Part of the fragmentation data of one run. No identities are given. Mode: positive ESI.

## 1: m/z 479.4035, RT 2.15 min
{"mz_values": [59.0625, 88.1222, 101.1173, 298.1931, 299.1884, 359.2130, 359.2496, 361.2099, 361.2274, 378.2021, 419.1938, 419.2320, 443.3448, 444.3751, 461.3974, 479.4058],
 "intensity_values": [94, 6, 7, 17, 485, 89, 25, 12, 6, 28, 13, 20, 21, 62, 7, 1000]}

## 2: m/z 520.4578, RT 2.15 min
{"mz_values": [83.0870, 100.1129, 104.1089, 184.0737, 239.1470, 313.1150, 399.3170, 421.3493, 433.1514, 447.1955, 460.1906, 467.3910, 502.3284, 502.4069, 503.2494, 503.2759, 503.4049, 520.4555],
 "intensity_values": [10, 140, 11, 61, 25, 15, 15, 28, 10, 20, 15, 28, 26, 27, 77, 17, 42, 1000]}

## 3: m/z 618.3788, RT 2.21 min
{"mz_values": [88.0775, 88.1137, 119.0865, 133.0662, 263.1278, 397.2010, 411.1796, 531.2754, 558.3578, 558.4419, 559.1694, 616.5048],
 "intensity_values": [272, 1000, 260, 87, 128, 176, 81, 957, 56, 189, 73, 58]}

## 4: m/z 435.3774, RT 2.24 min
{"mz_values": [59.0637, 100.1109, 117.0126, 159.0191, 165.0348, 183.0415, 183.1187, 229.0038, 239.1458, 279.2278, 334.1407, 352.1952, 352.2105, 377.1923, 379.0956, 379.1138, 417.3298, 417.3537],
 "intensity_values": [421, 119, 151, 210, 444, 742, 129, 1000, 147, 319, 174, 313, 336, 804, 418, 139, 390, 390]}

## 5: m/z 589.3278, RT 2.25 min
{"mz_values": [59.0632, 311.2545, 433.1509, 587.4655, 587.5576, 589.3280],
 "intensity_values": [127, 6, 8, 5, 8, 1000]}

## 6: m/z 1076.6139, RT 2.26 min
{"mz_values": [341.2994, 482.3294, 487.2588, 487.2860, 531.2695, 546.3541, 819.5040, 819.5762, 820.5797, 948.5273, 1016.4766, 1016.5197, 1016.7309, 1076.6146],
 "intensity_values": [11, 10, 12, 52, 24, 1000, 13, 14, 32, 11, 22, 18, 11, 246]}

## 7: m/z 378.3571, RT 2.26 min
{"mz_values": [89.0613, 100.1116, 133.0869, 151.0950, 193.1030, 196.1046, 196.1204, 201.0458, 214.9591, 256.9669, 257.9684, 279.0939, 295.1615, 295.1795, 296.2039, 318.1758, 333.2995, 378.3600],
 "intensity_values": [26, 142, 17, 102, 15, 25, 25, 91, 16, 41, 64, 845, 19, 72, 25, 19, 33, 1000]}

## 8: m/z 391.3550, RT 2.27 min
{"mz_values": [57.0738, 59.0638, 71.0895, 84.0846, 95.0844, 121.0253, 149.0241, 167.0321, 177.0888, 223.1473, 235.1461, 260.1441, 261.1444, 279.1555, 308.1623, 308.1777, 331.1492, 391.3541],
 "intensity_values": [16, 100, 41, 16, 24, 17, 1000, 117, 19, 16, 68, 17, 28, 44, 31, 18, 95, 508]}

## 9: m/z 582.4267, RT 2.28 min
{"mz_values": [104.1078, 184.0731, 506.3609, 524.3719, 582.4258],
 "intensity_values": [22, 113, 62, 1000, 140]}

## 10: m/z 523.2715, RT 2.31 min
{"mz_values": [59.0622, 184.0738, 235.1483, 321.2184, 403.2154, 463.2414, 505.3443, 505.4506, 506.3554, 523.2755],
 "intensity_values": [240, 121, 126, 49, 299, 59, 92, 62, 123, 1000]}

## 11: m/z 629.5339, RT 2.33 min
{"mz_values": [89.0607, 133.0864, 134.0902, 177.1129, 178.1160, 221.1388, 371.2273, 372.2322, 415.2553, 416.2567, 488.2832, 547.3560, 612.4762, 627.4836],
 "intensity_values": [160, 324, 83, 159, 59, 52, 49, 47, 819, 1000, 40, 104, 257, 41]}

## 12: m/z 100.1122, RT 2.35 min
{"mz_values": [53.0056, 53.0419, 55.0580, 83.0879, 100.1143],
 "intensity_values": [11, 33, 1000, 722, 661]}

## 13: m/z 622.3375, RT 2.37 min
{"mz_values": [100.1137, 104.1087, 162.9482, 184.0752, 218.9701, 236.9855, 323.2190, 443.2247, 447.2204, 459.2213, 503.2421, 506.2953, 524.3853, 562.3247, 563.2618, 620.3635, 622.3423],
 "intensity_values": [9, 30, 17, 46, 6, 7, 9, 12, 31, 47, 25, 61, 19, 88, 6, 23, 1000]}

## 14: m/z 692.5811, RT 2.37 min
{"mz_values": [100.1132, 184.0741, 327.2273, 523.2950, 524.3820, 544.3405, 551.3362, 557.4551, 593.4708, 593.4910, 632.4128, 632.4366, 634.3594, 634.3967, 634.4198, 675.3738, 675.3976, 692.5854],
 "intensity_values": [110, 89, 11, 13, 18, 27, 28, 14, 41, 7, 7, 20, 10, 22, 49, 15, 36, 1000]}

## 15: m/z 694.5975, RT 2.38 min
{"mz_values": [83.0857, 100.1133, 184.0731, 279.2379, 297.2457, 407.2542, 559.4666, 577.4954, 579.5375, 633.4177, 634.3660, 634.4444, 692.3777, 694.5977],
 "intensity_values": [6, 138, 14, 12, 6, 8, 8, 11, 141, 13, 12, 99, 6, 1000]}

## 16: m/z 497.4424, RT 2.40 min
{"mz_values": [89.0612, 90.0644, 133.0864, 134.0906, 177.1124, 178.1155, 184.0737, 195.1239, 221.1415, 222.1438, 239.1478, 240.1501, 283.1761, 284.1794, 437.2049, 480.3998],
 "intensity_values": [189, 40, 297, 86, 154, 59, 21, 41, 17, 14, 36, 20, 1000, 919, 14, 487]}

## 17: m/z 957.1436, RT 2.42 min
{"mz_values": [104.1068, 487.2796, 487.2926, 493.3610, 546.3510, 547.3810, 616.1740, 617.1816, 674.2211, 675.2335, 786.4689, 816.0068, 816.0285, 816.5076, 897.6666, 901.4404, 901.4827, 957.1478],
 "intensity_values": [63, 53, 32, 38, 464, 20, 38, 122, 18, 62, 24, 95, 119, 24, 21, 15, 17, 1000]}

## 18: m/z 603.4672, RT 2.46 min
{"mz_values": [321.2111, 434.1576, 603.4661],
 "intensity_values": [1000, 29, 826]}

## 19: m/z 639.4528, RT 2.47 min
{"mz_values": [337.0309, 338.0245, 359.2132, 359.2523, 361.2316, 393.0858, 394.0889, 395.0913, 470.1108, 525.1884, 526.1882, 527.1909, 582.2458, 583.2505, 617.4879, 621.4397, 622.3189, 639.4560],
 "intensity_values": [39, 43, 47, 21, 30, 23, 37, 28, 22, 20, 73, 136, 186, 550, 37, 28, 224, 1000]}

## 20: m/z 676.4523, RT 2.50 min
{"mz_values": [184.0735, 229.0027, 525.1815, 557.1760, 581.2417, 616.1768, 637.2787, 637.3017, 637.3275, 640.4884, 676.4531],
 "intensity_values": [226, 9, 15, 22, 47, 639, 8, 24, 8, 17, 1000]}

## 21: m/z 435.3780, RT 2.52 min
{"mz_values": [89.0618, 133.0905, 165.0319, 183.0425, 229.0033, 239.1480, 279.2252, 334.1598, 334.2009, 336.1836, 352.1605, 352.2035, 361.2988, 375.2273, 379.1010, 393.2275, 399.3286, 417.3352],
 "intensity_values": [75, 155, 97, 88, 264, 1000, 84, 138, 115, 92, 166, 816, 96, 171, 98, 200, 126, 403]}

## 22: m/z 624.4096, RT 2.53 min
{"mz_values": [59.0635, 100.1121, 184.0735, 185.0795, 507.3213, 507.3547, 520.2667, 525.3834, 562.3015, 564.3502, 571.4941, 589.4376, 589.4774, 606.3930, 606.4205, 607.4518, 607.4952, 624.4078],
 "intensity_values": [196, 27, 85, 22, 29, 22, 45, 42, 39, 39, 26, 48, 90, 24, 62, 32, 24, 1000]}

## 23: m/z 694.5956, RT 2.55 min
{"mz_values": [83.0870, 100.1125, 184.0777, 279.2312, 279.2452, 407.2619, 565.2707, 579.5349, 581.2294, 595.5133, 634.4393, 637.3046, 641.5127, 656.2842, 677.4061, 677.5273, 686.2940, 694.5983],
 "intensity_values": [9, 140, 11, 19, 11, 12, 13, 316, 19, 7, 121, 27, 6, 12, 19, 8, 23, 1000]}

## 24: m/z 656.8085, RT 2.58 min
{"mz_values": [337.0225, 393.0869, 395.0923, 469.1204, 525.1852, 526.1822, 527.1887, 581.2422, 582.2465, 583.2504, 584.2531, 637.3071, 638.3082, 639.3114, 640.3141, 648.2958, 654.3324, 656.8086],
 "intensity_values": [28, 26, 21, 19, 79, 40, 80, 324, 106, 414, 24, 812, 55, 1000, 108, 24, 111, 235]}

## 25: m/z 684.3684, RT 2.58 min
{"mz_values": [219.1785, 341.0203, 395.0960, 499.2143, 526.1888, 527.1962, 554.2803, 569.4020, 582.2465, 582.2718, 583.2509, 637.3165, 638.3166, 639.3098, 643.3141, 661.3340, 684.3689],
 "intensity_values": [12, 6, 5, 12, 8, 11, 6, 16, 22, 5, 79, 6, 15, 164, 205, 22, 1000]}

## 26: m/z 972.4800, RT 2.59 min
{"mz_values": [525.1778, 581.2430, 637.3055, 638.3120, 654.3335, 655.3385, 972.4820],
 "intensity_values": [22, 147, 1000, 52, 330, 15, 235]}

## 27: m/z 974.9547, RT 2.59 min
{"mz_values": [525.1819, 581.2460, 583.2513, 637.3058, 638.3081, 639.3121, 640.3186, 641.3256, 654.3333, 655.3337, 656.3367, 657.3437, 659.2893, 660.2908, 966.4421, 974.9586],
 "intensity_values": [15, 130, 11, 1000, 141, 96, 43, 12, 167, 32, 21, 15, 680, 28, 45, 666]}

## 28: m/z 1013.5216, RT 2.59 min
{"mz_values": [100.1122, 525.1779, 581.2455, 637.3064, 638.3129, 654.3313, 655.3367, 736.4105, 737.4147, 974.9290, 1013.5195],
 "intensity_values": [27, 16, 115, 1000, 32, 241, 11, 982, 49, 75, 380]}

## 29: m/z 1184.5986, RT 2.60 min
{"mz_values": [119.0859, 133.0658, 263.1276, 307.1190, 397.2003, 411.1814, 531.2748, 548.3008, 637.3044, 654.3352, 1184.5988],
 "intensity_values": [25, 10, 13, 18, 60, 28, 1000, 129, 63, 22, 389]}

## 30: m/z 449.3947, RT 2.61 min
{"mz_values": [59.0654, 84.0854, 135.0802, 159.1134, 175.1558, 306.1772, 347.2335, 348.2350, 366.2186, 389.2377, 393.0657, 403.3668, 413.3450, 431.3483, 449.4014],
 "intensity_values": [276, 46, 58, 84, 22, 87, 124, 93, 95, 180, 33, 200, 395, 276, 1000]}

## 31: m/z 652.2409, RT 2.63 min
{"mz_values": [184.0721, 185.0796, 523.1705, 579.2283, 581.2315, 634.1104, 635.2915, 637.2999, 643.3140, 644.3131, 645.3159],
 "intensity_values": [53, 12, 16, 43, 43, 18, 1000, 100, 14, 14, 23]}

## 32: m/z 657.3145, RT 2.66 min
{"mz_values": [525.1856, 526.1874, 527.1829, 528.1920, 581.2452, 582.2421, 583.2501, 584.2535, 637.3058, 638.3085, 639.3059, 640.3157, 655.3355],
 "intensity_values": [20, 11, 39, 58, 64, 46, 98, 289, 152, 138, 23, 1000, 15]}

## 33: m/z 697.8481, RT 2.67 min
{"mz_values": [59.0647, 100.1127, 299.2604, 337.0259, 393.0849, 469.1257, 525.1786, 581.2427, 582.2396, 637.3034, 638.1644, 638.3062, 639.3330, 640.2987, 659.2886, 660.2986, 697.8484],
 "intensity_values": [12, 95, 15, 21, 29, 14, 77, 301, 76, 1000, 16, 336, 11, 12, 567, 22, 118]}

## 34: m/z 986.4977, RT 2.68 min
{"mz_values": [349.2248, 350.2331, 350.3018, 581.2479, 616.1738, 617.1691, 617.1967, 637.3050, 638.3128, 654.3245, 659.2657, 660.2877, 682.3565, 682.3860, 887.4517, 942.4905, 945.4970, 986.4969],
 "intensity_values": [51, 51, 128, 99, 409, 260, 206, 960, 52, 183, 70, 251, 1000, 309, 122, 63, 126, 596]}

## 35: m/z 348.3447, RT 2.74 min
{"mz_values": [85.1048, 98.9859, 100.1132, 107.0725, 113.0640, 133.0695, 175.0020, 176.9876, 239.2381, 249.1601, 253.0018, 254.9992, 257.2472, 265.1876, 313.2706, 331.0059, 331.2858, 348.3489],
 "intensity_values": [39, 82, 54, 26, 35, 25, 30, 55, 86, 22, 69, 32, 46, 18, 298, 138, 226, 1000]}

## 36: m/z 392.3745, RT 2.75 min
{"mz_values": [88.1146, 100.1144, 127.0890, 149.0231, 150.0269, 151.1006, 167.0347, 195.1185, 262.1509, 271.9423, 280.1638, 309.1506, 350.1485, 350.2198, 357.2236, 357.2975, 375.3077, 392.3759],
 "intensity_values": [23, 42, 30, 536, 254, 45, 100, 29, 47, 189, 57, 91, 22, 28, 34, 35, 33, 1000]}

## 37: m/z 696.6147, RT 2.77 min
{"mz_values": [59.0628, 83.0876, 100.1137, 263.2393, 281.2500, 299.2587, 309.2776, 317.2666, 579.4954, 581.5408, 636.4603, 679.4984, 696.6136],
 "intensity_values": [7, 10, 159, 5, 24, 8, 18, 17, 5, 14, 43, 7, 1000]}

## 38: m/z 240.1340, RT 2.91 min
{"mz_values": [73.0327, 84.0829, 85.0410, 114.0298, 127.0855, 139.0466, 139.0907, 155.1152, 157.9765, 164.0744, 180.9805, 195.1197, 198.0891, 198.0992, 198.1170, 223.1121, 223.1532, 240.1342],
 "intensity_values": [25, 60, 206, 20, 581, 29, 39, 30, 19, 41, 84, 38, 74, 20, 39, 63, 23, 1000]}

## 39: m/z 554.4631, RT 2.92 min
{"mz_values": [133.0856, 177.1111, 207.0319, 223.0630, 266.9985, 281.0512, 297.0828, 327.2028, 341.0152, 355.0700, 371.1006, 419.1846, 420.1897, 445.1233, 519.1384, 537.1476, 537.4377, 554.4637],
 "intensity_values": [45, 31, 103, 244, 176, 209, 44, 45, 30, 631, 1000, 28, 68, 44, 61, 90, 351, 839]}

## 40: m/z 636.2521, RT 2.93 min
{"mz_values": [55.0579, 83.0880, 100.1126, 211.0231, 229.0250, 274.9917, 355.2157, 356.2241, 463.0021, 481.1586, 525.0228, 537.2209, 554.2468, 554.2703, 576.0880, 583.0722, 619.1885, 636.2534],
 "intensity_values": [8, 26, 244, 11, 17, 29, 26, 27, 9, 142, 37, 87, 31, 63, 10, 14, 7, 1000]}

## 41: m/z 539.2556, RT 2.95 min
{"mz_values": [107.0457, 131.0763, 159.0813, 175.0150, 231.0726, 282.0484, 357.0633, 371.1031, 372.1071, 373.1137, 479.2032, 483.1941, 521.4431, 522.4039, 522.4265, 539.2510],
 "intensity_values": [19, 43, 302, 57, 151, 156, 23, 95, 48, 72, 122, 214, 85, 28, 85, 1000]}

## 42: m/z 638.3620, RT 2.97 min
{"mz_values": [55.0550, 100.1128, 101.1146, 337.0273, 351.1711, 393.0823, 483.1714, 526.1868, 539.2474, 553.2451, 575.4680, 578.0738, 581.2355, 582.2369, 582.2588, 594.2663, 602.3776, 621.5135],
 "intensity_values": [47, 1000, 47, 31, 42, 33, 37, 175, 91, 114, 58, 40, 94, 489, 235, 109, 55, 74]}

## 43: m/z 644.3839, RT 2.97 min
{"mz_values": [100.1104, 119.0846, 133.0839, 144.9456, 165.0341, 183.0399, 229.0025, 379.1100, 435.1697, 459.2830, 531.2695, 545.2801, 644.3844],
 "intensity_values": [16, 15, 11, 11, 11, 70, 163, 67, 1000, 55, 56, 509, 851]}

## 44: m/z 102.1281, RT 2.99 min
{"mz_values": [56.0575, 57.0738, 58.0686, 60.0478, 60.0850, 61.0682, 72.0824, 74.0986, 84.0854, 102.1295],
 "intensity_values": [9, 9, 75, 761, 150, 17, 14, 57, 16, 1000]}

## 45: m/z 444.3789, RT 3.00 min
{"mz_values": [59.0633, 59.0847, 89.1127, 100.1106, 121.0644, 133.0889, 147.1073, 236.2085, 275.1102, 277.2176, 324.2389, 381.3600, 399.2566, 409.3709, 427.2556, 427.2982, 444.3804],
 "intensity_values": [487, 12, 11, 23, 6, 9, 9, 12, 19, 13, 28, 23, 54, 62, 16, 76, 1000]}

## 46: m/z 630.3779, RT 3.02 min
{"mz_values": [83.0873, 100.1135, 119.0863, 133.0656, 235.1484, 243.1023, 263.1289, 307.1192, 397.2033, 411.1824, 531.2761, 630.3813],
 "intensity_values": [17, 286, 169, 37, 17, 10, 57, 30, 98, 49, 781, 1000]}

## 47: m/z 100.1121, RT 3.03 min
{"mz_values": [53.0425, 55.0582, 83.0883, 100.1149],
 "intensity_values": [52, 1000, 708, 606]}

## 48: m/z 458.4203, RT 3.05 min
{"mz_values": [83.0838, 88.1140, 100.1135, 132.1387, 132.1455, 165.0938, 281.2412, 324.1860, 338.1956, 398.2810, 405.3760, 440.2476, 441.3905, 458.4201],
 "intensity_values": [74, 117, 1000, 17, 51, 38, 49, 159, 324, 117, 89, 154, 46, 841]}

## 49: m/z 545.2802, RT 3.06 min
{"mz_values": [59.0700, 119.0804, 119.0937, 133.1016, 165.0285, 183.0364, 229.0031, 379.1188, 381.2772, 397.1762, 397.1985, 435.1714, 439.1940, 485.1502, 485.1767, 485.2171],
 "intensity_values": [25, 36, 45, 52, 53, 39, 257, 96, 97, 16, 49, 1000, 242, 18, 127, 36]}

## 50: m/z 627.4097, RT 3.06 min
{"mz_values": [88.1197, 167.0707, 168.0859, 203.1436, 219.1754, 237.1227, 432.3820, 433.3672, 434.3719, 505.1622, 505.1774, 523.2275, 567.1932, 567.3721, 610.3666, 610.3926, 610.4172, 610.4396],
 "intensity_values": [16, 61, 17, 37, 1000, 13, 18, 45, 246, 14, 108, 29, 20, 82, 32, 126, 181, 21]}

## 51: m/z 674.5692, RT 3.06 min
{"mz_values": [100.1143, 119.0801, 161.1341, 279.2211, 329.2445, 330.2484, 368.2850, 557.4744, 575.3353, 575.3998, 575.4347, 575.4957, 614.1818, 614.4213, 614.5020, 614.5319, 616.1779, 674.5660],
 "intensity_values": [191, 32, 43, 44, 133, 98, 39, 25, 155, 83, 38, 25, 65, 55, 70, 51, 26, 1000]}

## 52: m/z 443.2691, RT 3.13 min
{"mz_values": [309.2102, 323.2257, 383.2482, 425.2549, 443.2661],
 "intensity_values": [433, 1000, 258, 11, 525]}

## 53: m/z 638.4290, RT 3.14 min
{"mz_values": [59.0636, 100.1147, 104.1067, 307.1057, 363.1769, 419.2296, 475.3022, 526.1724, 581.2247, 582.2333, 582.2559, 593.3592, 603.4936, 621.2877, 621.3134, 638.4237],
 "intensity_values": [145, 10, 6, 6, 37, 16, 17, 13, 8, 32, 12, 77, 8, 26, 109, 1000]}

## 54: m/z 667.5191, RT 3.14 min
{"mz_values": [309.2104, 323.2254, 383.2469, 607.4968, 665.3906, 667.5172],
 "intensity_values": [233, 166, 45, 149, 6, 1000]}

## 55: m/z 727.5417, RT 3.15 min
{"mz_values": [309.2094, 323.2253, 383.2496, 443.2679, 607.4968, 667.5172, 727.5353],
 "intensity_values": [130, 88, 60, 203, 105, 1000, 115]}

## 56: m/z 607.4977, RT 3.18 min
{"mz_values": [165.0936, 323.2262, 341.2426, 431.3894, 607.4975],
 "intensity_values": [61, 1000, 30, 180, 928]}

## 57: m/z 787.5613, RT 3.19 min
{"mz_values": [184.0723, 309.2094, 323.2213, 327.2289, 365.2385, 383.2448, 401.2591, 441.8542, 443.2642, 443.3560, 503.1982, 607.5024, 635.4953, 653.5042, 667.5179, 727.4536, 727.5359, 787.5616],
 "intensity_values": [37, 163, 19, 24, 23, 68, 66, 37, 996, 28, 41, 25, 35, 57, 108, 26, 334, 1000]}

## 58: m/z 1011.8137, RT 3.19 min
{"mz_values": [309.2102, 383.2499, 401.2473, 635.4893, 653.5018, 665.3845, 667.5179, 727.5375, 951.5998, 951.7546, 951.7874, 1011.8115],
 "intensity_values": [40, 15, 9, 16, 33, 9, 864, 128, 9, 10, 19, 1000]}

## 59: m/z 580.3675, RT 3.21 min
{"mz_values": [100.1133, 163.1089, 184.0746, 203.1407, 219.1739, 362.2083, 475.3452, 481.3750, 520.3107, 520.3446, 524.3212, 524.3672, 539.2020, 545.3650, 545.4624, 545.4899, 562.4921, 563.3215],
 "intensity_values": [116, 31, 49, 32, 1000, 37, 32, 34, 31, 37, 46, 78, 30, 30, 57, 28, 242, 44]}

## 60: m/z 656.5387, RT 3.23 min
{"mz_values": [59.0625, 88.1124, 100.1119, 133.0842, 515.3073, 527.1816, 569.3809, 574.3860, 582.2418, 583.2530, 593.4089, 596.3035, 596.3986, 615.4291, 639.3307, 639.4182, 639.5012, 656.5386],
 "intensity_values": [35, 13, 26, 13, 11, 21, 29, 28, 17, 69, 18, 11, 24, 16, 496, 14, 104, 1000]}

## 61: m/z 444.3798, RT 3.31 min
{"mz_values": [59.0629, 100.1131, 184.0672, 217.9615, 279.9676, 299.1689, 315.1803, 323.2152, 323.2325, 324.2267, 363.3601, 381.3720, 384.2502, 384.2950, 399.2554, 427.3070, 427.3740, 444.3822],
 "intensity_values": [377, 102, 19, 26, 24, 57, 49, 30, 57, 154, 22, 99, 44, 21, 117, 82, 21, 1000]}

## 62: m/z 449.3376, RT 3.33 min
{"mz_values": [59.0634, 84.0872, 100.1124, 308.1758, 323.1349, 328.9890, 348.1886, 356.0690, 366.2408, 389.2238, 389.2527, 393.0710, 414.3277, 414.3450, 431.3252, 431.3897, 432.3443, 449.3394],
 "intensity_values": [603, 12, 16, 14, 15, 15, 20, 17, 26, 32, 78, 18, 46, 24, 11, 47, 47, 1000]}

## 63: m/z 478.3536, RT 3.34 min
{"mz_values": [70.0690, 88.0773, 88.1139, 100.1127, 149.0302, 297.1278, 337.2774, 391.2829, 443.3370, 450.1985, 460.1965, 460.3888, 478.3556],
 "intensity_values": [16, 360, 1000, 18, 16, 24, 10, 22, 11, 19, 15, 23, 482]}

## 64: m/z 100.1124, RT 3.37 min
{"mz_values": [53.0417, 54.8916, 55.0579, 83.0874, 100.1143],
 "intensity_values": [36, 13, 1000, 704, 627]}

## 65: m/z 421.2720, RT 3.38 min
{"mz_values": [81.0709, 100.1129, 101.0585, 113.0003, 119.0673, 154.9307, 169.0255, 256.9930, 257.0104, 286.2798, 300.9877, 314.0009, 338.2052, 385.3109, 386.3356, 403.3566, 404.3412, 421.2693],
 "intensity_values": [39, 27, 32, 71, 21, 24, 320, 35, 70, 25, 67, 26, 22, 29, 1000, 49, 492, 472]}

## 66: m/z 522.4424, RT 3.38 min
{"mz_values": [88.1158, 89.0653, 100.1136, 101.1096, 102.1290, 132.1104, 132.1404, 133.0921, 184.0705, 309.2148, 329.2387, 363.3205, 469.4025, 487.3965, 487.4185, 504.3446, 505.4264, 522.4372],
 "intensity_values": [41, 58, 136, 59, 76, 36, 150, 57, 155, 33, 45, 35, 193, 41, 144, 146, 557, 1000]}

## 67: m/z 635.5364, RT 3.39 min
{"mz_values": [59.0634, 83.0887, 88.1097, 100.1125, 337.1967, 355.2168, 400.1541, 506.1945, 518.3130, 536.2847, 575.3625, 617.2559, 633.4346, 635.5312],
 "intensity_values": [126, 21, 16, 17, 123, 372, 12, 52, 26, 54, 56, 58, 59, 1000]}

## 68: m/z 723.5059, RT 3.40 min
{"mz_values": [100.1132, 184.0750, 601.2673, 641.4344, 663.4518, 723.5011],
 "intensity_values": [117, 14, 8, 21, 17, 1000]}

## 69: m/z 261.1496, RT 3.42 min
{"mz_values": [54.9875, 98.9762, 99.9802, 140.0007, 140.9618, 141.0020, 158.9962, 159.0089, 159.0310, 159.9991, 160.0386, 200.0226, 200.0545, 201.0649, 201.0789, 220.0609, 242.9527],
 "intensity_values": [18, 1000, 464, 430, 58, 230, 327, 92, 225, 184, 271, 103, 34, 206, 69, 287, 226]}

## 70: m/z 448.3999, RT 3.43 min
{"mz_values": [69.0375, 88.0816, 100.1107, 156.1337, 349.1808, 413.3259, 431.3342, 448.3997],
 "intensity_values": [45, 264, 134, 151, 75, 1000, 990, 908]}

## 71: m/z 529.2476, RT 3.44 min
{"mz_values": [95.0884, 113.0969, 147.0247, 223.0377, 279.1116, 365.0154, 417.1645, 469.2905, 469.3242, 485.1767, 529.2451],
 "intensity_values": [12, 276, 15, 27, 20, 23, 288, 53, 53, 40, 1000]}

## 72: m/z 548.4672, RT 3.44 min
{"mz_values": [119.0855, 133.0645, 135.0797, 199.1124, 235.1511, 243.0999, 251.1995, 263.1282, 279.2315, 307.1180, 397.2008, 411.1802, 529.5922, 531.2750, 531.4447, 548.4630],
 "intensity_values": [275, 59, 26, 16, 25, 24, 22, 74, 19, 37, 119, 48, 13, 1000, 75, 87]}

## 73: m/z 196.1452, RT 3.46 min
{"mz_values": [54.9428, 59.0622, 69.9616, 71.9435, 71.9500, 73.0282, 112.0485, 112.0568, 113.9513, 113.9895, 137.0318, 151.1002, 154.0953, 154.9784, 155.0123, 179.0559, 179.0918, 196.1417],
 "intensity_values": [52, 18, 91, 68, 20, 20, 62, 37, 1000, 25, 103, 72, 169, 595, 15, 63, 79, 214]}

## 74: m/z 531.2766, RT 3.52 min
{"mz_values": [69.0352, 91.0521, 115.0564, 117.0709, 119.0855, 133.0659, 199.1143, 235.1444, 243.1030, 243.1175, 263.1297, 279.1174, 307.1143, 397.2002, 411.1830, 531.2740],
 "intensity_values": [9, 16, 7, 9, 375, 139, 12, 19, 42, 10, 60, 10, 72, 92, 61, 1000]}

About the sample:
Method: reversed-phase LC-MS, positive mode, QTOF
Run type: pooled QC
Dataset: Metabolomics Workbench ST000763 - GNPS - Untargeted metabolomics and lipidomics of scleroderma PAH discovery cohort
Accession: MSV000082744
